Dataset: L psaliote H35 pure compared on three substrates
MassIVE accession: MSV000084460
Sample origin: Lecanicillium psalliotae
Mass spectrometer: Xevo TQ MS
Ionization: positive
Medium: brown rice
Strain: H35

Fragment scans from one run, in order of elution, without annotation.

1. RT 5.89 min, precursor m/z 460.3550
strong (>30%): 236.1482 442.3513 443.3579
medium (5-30%): 144.1021 243.1064 346.2456 411.2686 428.2383 429.2417 442.2907

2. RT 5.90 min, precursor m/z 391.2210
strong (>30%): 173.0953 267.2015 292.1508 350.2248 375.3001
medium (5-30%): 249.0932 266.1895 365.2011 373.1915 374.2350

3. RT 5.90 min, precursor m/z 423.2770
strong (>30%): 283.2571 298.1906 300.2820 362.3027 364.3219 395.1517 395.2400 404.3497 405.2759 407.2860

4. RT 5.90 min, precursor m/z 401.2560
strong (>30%): 164.1105 305.2207 384.2179 385.3080
medium (5-30%): 287.0939 317.1619 329.2234 343.2509 386.1939 386.2885

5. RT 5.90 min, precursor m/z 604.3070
strong (>30%): 327.0690 406.1763 444.1622 472.2635 486.2154 499.1802 554.2549 573.1584 589.3418 604.3126

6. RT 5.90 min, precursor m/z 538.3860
strong (>30%): 260.1492 278.1585 401.2607 520.3127
medium (5-30%): 168.1010 340.3259 429.0368 438.2073 457.0271 499.2372

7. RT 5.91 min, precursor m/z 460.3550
strong (>30%): 236.1486 428.2365 442.3492
medium (5-30%): 216.0964 283.1454 300.1780 381.1127 389.1747 428.1650 446.1476

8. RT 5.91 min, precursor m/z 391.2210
strong (>30%): 267.1978 330.3171 350.2271
medium (5-30%): 173.0936 209.1287 231.2148 266.1822 267.1732 308.1869 375.3085

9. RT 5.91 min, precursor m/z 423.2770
strong (>30%): 362.3105 364.3192
medium (5-30%): 223.0921 308.2635 316.1410 365.3248 366.3261 406.3244 406.3432 408.3474

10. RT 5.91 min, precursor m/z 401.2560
strong (>30%): 164.0677 173.0950 287.1006 305.0787 314.2680 337.2475 361.1567 401.2585
medium (5-30%): 259.2455 382.2528

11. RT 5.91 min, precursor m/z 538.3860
strong (>30%): 204.0846 278.1606 279.1648 314.1678 340.3243 425.2126 425.2401 435.1872 478.2348 481.3834

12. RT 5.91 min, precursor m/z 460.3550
strong (>30%): 140.1059 262.1690 299.2382 317.1182 332.1219 372.2685 393.1754 428.1830 442.3088 443.3650

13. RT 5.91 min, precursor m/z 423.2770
strong (>30%): 364.3199
medium (5-30%): 346.3055 362.3074 365.3203 368.2762 392.3556 404.3562 405.3578 406.3292 423.2723

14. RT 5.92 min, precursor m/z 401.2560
strong (>30%): 95.0798 236.1510 237.1618 242.1384 244.0505 257.0966 286.1380 291.1485 343.0775 343.3483

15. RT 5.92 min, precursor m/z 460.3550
strong (>30%): 236.1490 274.1391 386.3404 404.1263 415.2102 441.2985 443.2096 443.3010 444.2048 460.3556

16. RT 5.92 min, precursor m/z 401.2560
strong (>30%): 134.1036 153.0919 204.0993 235.0274 236.1499 317.3221 382.2451 385.1844 386.2767 401.2553

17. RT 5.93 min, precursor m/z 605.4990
strong (>30%): 605.4682
medium (5-30%): 604.4542
weak (<5%): 604.3173 604.5121 605.2861 605.3304 605.3727 605.5205

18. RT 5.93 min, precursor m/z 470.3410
strong (>30%): 326.2220 369.3540 382.3282 410.3291 424.3395 452.3386 470.3479
medium (5-30%): 312.2971 368.3519 411.3304

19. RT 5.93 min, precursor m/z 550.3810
strong (>30%): 276.1563 300.1510 343.2003 369.1740 397.2610 439.2619 440.2391 483.2528 518.3085 535.3115

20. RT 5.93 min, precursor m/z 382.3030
strong (>30%): 296.2582 322.3090 352.3142 352.3321 364.2483
medium (5-30%): 198.1048 198.1179 221.1519 320.2592 365.2509

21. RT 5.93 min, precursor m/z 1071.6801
strong (>30%): 1053.4827 1054.4827
medium (5-30%): 328.2275 432.0716 682.3229 912.4111 923.4209 985.4690 1055.4554 1055.5114

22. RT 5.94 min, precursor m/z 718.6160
strong (>30%): 559.4601 577.5195 592.5148 716.5331
medium (5-30%): 557.4412 558.4514 576.4983 578.5309 588.2193 703.4200

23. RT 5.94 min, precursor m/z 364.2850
strong (>30%): 311.2949
medium (5-30%): 102.0915 198.1129 251.1185
weak (<5%): 195.0574 279.1054

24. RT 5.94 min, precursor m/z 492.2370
strong (>30%): 257.1173 312.1688 492.2395
medium (5-30%): 258.1226 313.1729 380.1127 381.1190 422.2306 437.1801 457.3082

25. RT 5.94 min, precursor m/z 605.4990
strong (>30%): 212.0936 270.1152 312.1976 330.0822 427.1548 458.1769 511.2343 513.3341 559.2507 588.3259

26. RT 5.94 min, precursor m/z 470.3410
strong (>30%): 312.2983 369.3553
medium (5-30%): 311.2930 313.3005 326.2216 329.3239 368.3520 370.3596 468.4412 470.3408

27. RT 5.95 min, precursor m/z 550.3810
strong (>30%): 166.0864 180.1025 278.1765 343.1955 397.2438 439.2574 440.2531 518.2923 535.3169 536.3065

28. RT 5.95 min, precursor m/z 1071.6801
strong (>30%): 655.4658 691.9880 941.4227 1053.4814 1054.4846 1054.5311 1055.4845
medium (5-30%): 383.1719 593.2071 836.4351

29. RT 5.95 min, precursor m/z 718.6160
strong (>30%): 576.5067 577.5126 578.5215 701.4814
medium (5-30%): 392.2490 535.2333 559.4659 575.4918 701.4376 702.3979

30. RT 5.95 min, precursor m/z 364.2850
strong (>30%): 311.2941
medium (5-30%): 102.0925 184.0954 195.0563 251.1201 279.1176 280.1111 348.2477 349.2803
weak (<5%): 185.1005
